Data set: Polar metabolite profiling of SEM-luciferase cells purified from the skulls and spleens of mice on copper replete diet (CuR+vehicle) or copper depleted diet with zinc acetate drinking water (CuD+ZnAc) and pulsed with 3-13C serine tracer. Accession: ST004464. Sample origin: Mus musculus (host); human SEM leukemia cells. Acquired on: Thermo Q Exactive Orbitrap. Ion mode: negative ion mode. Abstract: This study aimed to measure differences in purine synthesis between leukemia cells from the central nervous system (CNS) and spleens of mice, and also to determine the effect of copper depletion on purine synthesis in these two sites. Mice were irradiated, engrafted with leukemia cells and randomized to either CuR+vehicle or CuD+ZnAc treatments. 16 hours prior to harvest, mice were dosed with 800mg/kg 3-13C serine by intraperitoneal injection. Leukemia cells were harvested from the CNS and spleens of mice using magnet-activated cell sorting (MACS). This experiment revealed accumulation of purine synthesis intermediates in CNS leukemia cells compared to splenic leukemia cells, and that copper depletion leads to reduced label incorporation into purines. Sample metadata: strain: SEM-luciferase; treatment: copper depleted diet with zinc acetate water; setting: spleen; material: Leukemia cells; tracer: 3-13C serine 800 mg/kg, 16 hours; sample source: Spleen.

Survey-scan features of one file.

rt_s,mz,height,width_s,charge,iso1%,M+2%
767,96.960,1.9e6,18,-,-,-
767,91.030,1.1e5,21,-,-,-
767,293.140,1.0e5,28,-,-,-
767,176.035,7.1e4,22,-,-,-
768,199.008,1.4e6,62,-,-,-
768,426.939,6.2e5,52,-,-,-
768,451.075,2.9e5,43,-,-,-
768,138.968,2.8e5,19,-,-,-
768,329.856,1.5e5,22,-,-,-
768,579.029,1.4e5,13,-,-,-
768,183.030,1.3e5,78,-,-,-
768,235.046,1.2e5,38,-,-,-
768,87.045,1.0e5,38,-,-,-
768,186.114,9.7e4,16,-,-,-
768,127.052,8.5e4,19,-,-,-
768,210.041,7.4e4,9,-,-,-
769,217.036,2.7e5,109,-,-,-
769,327.858,1.6e5,20,-,-,-
769,170.046,8.2e4,82,-,-,-
770,111.009,2.5e6,12,-,-,-
770,112.988,9.4e5,6,-,-,-
770,515.090,1.8e5,31,-,-,-
770,154.004,1.6e5,7,-,-,-
770,163.040,1.1e5,26,-,-,-
770,100.012,1.1e5,60,-,-,-
770,152.012,1.0e5,13,-,-,-
770,169.051,8.8e4,11,-,-,-
770,167.989,7.1e4,8,-,-,-
771,543.954,9.1e5,16,1,25,-
771,349.043,7.0e5,22,1,26,-
771,521.985,5.8e5,14,1,15,-
771,271.473,4.8e5,19,2,30,-
771,345.059,2.2e5,13,-,-,-
771,151.040,1.4e5,40,-,-,-
771,427.941,1.3e5,41,-,-,-
771,114.937,1.1e5,33,-,-,-
771,217.072,1.0e5,28,-,-,-
771,197.912,9.0e4,5,-,-,-
771,243.052,8.8e4,14,-,-,-
771,461.059,8.5e4,22,-,-,-
771,235.171,8.4e4,12,-,-,-
771,227.057,8.1e4,11,-,-,-
773,197.978,3.5e5,35,-,-,-
773,175.033,2.8e5,18,-,-,-
773,322.998,8.4e4,8,-,-,-
773,155.072,7.8e4,18,-,-,-
774,369.009,2.1e5,16,-,-,-
774,305.063,1.2e5,14,-,-,-
774,175.088,7.6e4,14,-,-,-
775,245.031,2.0e6,15,1,11,6
775,303.037,5.0e5,22,-,-,-
775,231.051,2.8e5,22,-,-,-
775,285.026,2.7e5,26,-,-,-
775,208.977,1.8e5,12,-,-,-
775,545.952,1.6e5,14,-,-,-
775,198.017,1.4e5,19,-,-,-
775,375.039,1.4e5,26,-,-,-
775,141.031,1.2e5,28,-,-,-
775,309.047,1.0e5,19,-,-,-
775,565.936,8.0e4,8,-,-,-
776,112.988,8.5e5,9,-,-,-
776,166.999,1.6e5,26,-,-,-
776,366.988,7.3e4,15,-,-,-
777,111.009,2.4e6,19,-,-,-
777,133.015,9.5e5,6,-,-,-
777,187.966,8.3e5,16,-,-,-
777,351.058,3.6e5,11,-,-,-
777,175.017,3.4e5,22,-,-,-
777,125.901,2.5e5,14,-,-,-
777,238.021,1.9e5,47,-,-,-
777,154.003,1.5e5,14,-,-,-
777,276.037,1.4e5,39,-,-,-
777,178.015,9.8e4,19,-,-,-
777,197.046,7.9e4,8,-,-,-
778,99.009,1.7e6,95,-,-,-
778,442.018,1.4e5,24,-,-,-
778,227.093,1.1e5,11,-,-,-
778,199.025,1.1e5,88,-,-,-
778,293.052,1.1e5,33,-,-,-
778,304.040,1.0e5,6,-,-,-
778,136.004,9.1e4,38,-,-,-
778,182.046,8.7e4,20,-,-,-
780,143.976,3.3e5,18,-,-,-
780,231.015,3.1e5,21,-,-,-
780,243.015,1.0e5,14,-,-,-
781,219.015,2.9e5,21,-,-,-
781,205.036,1.0e5,53,-,-,-
781,382.024,8.5e4,9,-,-,-
781,253.003,8.2e4,22,-,-,-
781,238.977,6.5e4,27,-,-,-
782,591.086,1.3e5,22,-,-,-
782,148.994,1.2e5,142,-,-,-
782,95.014,8.7e4,42,-,-,-
782,191.057,8.2e4,13,-,-,-
782,197.959,6.9e4,8,-,-,-
783,533.080,2.3e5,18,-,-,-
783,301.021,2.2e5,28,-,-,-
783,241.036,1.6e5,39,-,-,-
783,367.008,1.1e5,74,-,-,-
783,204.031,9.2e4,8,-,-,-
